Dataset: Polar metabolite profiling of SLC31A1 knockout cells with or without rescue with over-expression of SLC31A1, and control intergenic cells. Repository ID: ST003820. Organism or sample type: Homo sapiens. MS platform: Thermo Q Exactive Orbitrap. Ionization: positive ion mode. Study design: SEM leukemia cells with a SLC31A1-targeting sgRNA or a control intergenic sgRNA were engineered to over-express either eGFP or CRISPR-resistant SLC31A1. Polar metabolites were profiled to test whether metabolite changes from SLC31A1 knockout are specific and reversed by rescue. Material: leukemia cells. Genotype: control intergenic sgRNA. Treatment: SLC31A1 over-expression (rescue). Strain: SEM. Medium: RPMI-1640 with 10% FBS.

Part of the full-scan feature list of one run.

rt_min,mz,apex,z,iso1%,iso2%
1.12,148.087,1.4e6,-,-,-
1.12,236.114,1.4e6,-,-,-
1.12,224.114,1.4e6,-,-,-
1.12,124.051,1.4e6,-,-,-
1.12,195.124,1.4e6,-,-,-
1.12,218.104,1.4e6,-,-,-
1.12,146.165,1.3e6,-,-,-
1.12,223.119,1.3e6,-,-,-
1.12,180.088,1.3e6,-,-,-
1.12,100.051,1.2e6,-,-,-
1.12,156.113,1.2e6,-,-,-
1.12,103.050,1.2e6,-,-,-
1.12,186.087,1.2e6,-,-,-
1.12,227.114,1.2e6,-,-,-
1.12,129.102,1.2e6,-,-,-
1.12,222.099,1.2e6,-,-,-
1.12,146.092,1.1e6,-,-,-
1.12,161.082,1.1e6,-,-,-
1.12,212.114,1.1e6,-,-,-
1.12,250.130,1.1e6,-,-,-
1.12,211.180,1.0e6,-,-,-
1.12,155.082,1.0e6,-,-,-
1.12,238.130,1.0e6,-,-,-
1.12,234.135,1.0e6,-,-,-
1.12,169.072,1.0e6,-,-,-
1.12,210.099,1.0e6,-,-,-
1.12,173.103,1.0e6,-,-,-
1.12,127.050,9.9e5,-,-,-
1.12,199.119,9.8e5,-,-,-
1.12,192.088,9.6e5,-,-,-
1.12,178.098,9.5e5,-,-,-
1.12,196.119,9.5e5,-,-,-
1.12,182.104,9.4e5,-,-,-
1.12,221.103,9.4e5,-,-,-
1.12,198.099,9.3e5,-,-,-
1.12,174.087,9.3e5,-,-,-
1.12,200.103,9.3e5,-,-,-
1.12,152.093,9.3e5,-,-,-
1.12,222.135,9.1e5,-,-,-
1.12,196.108,9.1e5,-,-,-
1.12,225.098,9.0e5,-,-,-
1.12,217.120,8.9e5,-,-,-
1.12,181.072,8.7e5,-,-,-
1.12,216.124,8.6e5,-,-,-
1.12,226.130,8.5e5,-,-,-
1.12,207.088,8.4e5,-,-,-
1.12,154.061,8.3e5,-,-,-
1.12,157.097,8.2e5,-,-,-
1.12,180.077,8.1e5,-,-,-
1.12,198.087,8.1e5,-,-,-
1.12,233.115,8.0e5,-,-,-
1.12,132.077,7.9e5,-,-,-
1.12,180.113,7.9e5,-,-,-
1.12,199.083,7.9e5,-,-,-
1.12,108.056,7.8e5,-,-,-
1.12,139.061,7.8e5,-,-,-
1.12,259.130,7.7e5,-,-,-
1.12,221.115,7.5e5,-,-,-
1.12,235.119,7.5e5,-,-,-
1.12,225.135,7.4e5,-,-,-
1.12,115.050,7.4e5,-,-,-
1.12,159.076,7.3e5,-,-,-
1.12,239.114,7.3e5,-,-,-
1.12,248.114,7.3e5,-,-,-
1.12,245.115,7.2e5,-,-,-
1.12,247.130,7.2e5,-,-,-
1.12,263.125,7.1e5,-,-,-
1.12,246.135,7.1e5,-,-,-
1.12,262.130,7.0e5,-,-,-
1.12,240.109,7.0e5,-,-,-
1.12,251.125,7.0e5,-,-,-
1.12,187.098,7.0e5,-,-,-
1.12,211.083,6.9e5,-,-,-
1.12,219.124,6.8e5,-,-,-
1.12,99.067,6.7e5,-,-,-
1.12,252.109,6.6e5,-,-,-
1.12,184.072,6.6e5,-,-,-
1.12,194.093,6.5e5,-,-,-
1.12,157.108,6.4e5,-,-,-
1.12,147.076,6.4e5,-,-,-
1.12,212.103,6.4e5,-,-,-
1.12,159.088,6.4e5,-,-,-
1.12,214.109,6.2e5,-,-,-
1.12,157.072,6.1e5,-,-,-
1.12,237.135,6.0e5,-,-,-
1.12,210.135,6.0e5,-,-,-
1.12,275.125,6.0e5,-,-,-
1.12,167.129,6.0e5,-,-,-
1.12,209.140,6.0e5,-,-,-
1.12,277.141,5.8e5,-,-,-
1.12,198.124,5.8e5,-,-,-
1.12,151.061,5.8e5,-,-,-
1.12,234.099,5.8e5,-,-,-
1.12,235.130,5.8e5,-,-,-
1.12,186.124,5.7e5,-,-,-
1.12,118.061,5.6e5,-,-,-
1.12,261.146,5.6e5,-,-,-
1.12,205.120,5.6e5,-,-,-
1.12,194.118,5.5e5,-,-,-
1.12,152.101,5.4e5,-,-,-
